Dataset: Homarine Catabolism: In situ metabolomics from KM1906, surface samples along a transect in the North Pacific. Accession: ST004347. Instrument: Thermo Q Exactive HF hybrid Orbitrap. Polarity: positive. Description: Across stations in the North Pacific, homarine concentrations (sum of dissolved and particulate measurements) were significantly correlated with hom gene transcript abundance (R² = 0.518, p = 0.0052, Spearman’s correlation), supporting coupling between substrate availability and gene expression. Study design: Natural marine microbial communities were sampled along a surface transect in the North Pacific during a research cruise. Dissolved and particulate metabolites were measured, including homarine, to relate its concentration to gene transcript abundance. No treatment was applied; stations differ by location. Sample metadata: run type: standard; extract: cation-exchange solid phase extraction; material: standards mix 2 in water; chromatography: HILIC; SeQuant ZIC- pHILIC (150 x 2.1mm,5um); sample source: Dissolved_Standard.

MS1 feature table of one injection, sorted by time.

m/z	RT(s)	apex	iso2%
128.954	399	4.9e4	-
234.919	399	3.7e4	-
234.134	399	3.6e4	-
112.087	399	3.5e4	-
167.107	399	3.4e4	-
516.006	399	3.2e4	-
142.098	399	3.1e4	-
332.280	399	3.0e4	-
131.082	399	2.7e4	-
393.069	400	5.6e4	-
108.081	400	3.9e4	-
255.232	400	2.9e4	-
130.967	401	4.9e4	-
115.964	401	4.2e4	-
110.072	401	3.4e4	-
302.306	401	3.2e4	-
126.092	401	3.2e4	-
175.148	401	2.8e4	-
185.117	402	4.3e4	-
182.191	402	4.1e4	-
107.086	402	3.1e4	-
139.112	402	3.0e4	-
136.112	402	2.8e4	-
72.045	402	2.6e4	-
322.186	402	2.5e4	-
258.207	403	3.9e4	-
304.249	403	3.8e4	-
170.154	403	3.8e4	-
211.108	403	3.2e4	-
439.354	403	2.5e4	-
108.045	404	1.2e5	-
158.118	404	3.7e4	-
223.977	404	3.3e4	-
101.108	404	3.3e4	-
144.138	404	3.2e4	-
91.030	405	1.2e5	-
371.087	405	5.3e4	-
60.058	405	5.2e4	-
324.217	405	4.6e4	-
181.122	405	3.3e4	-
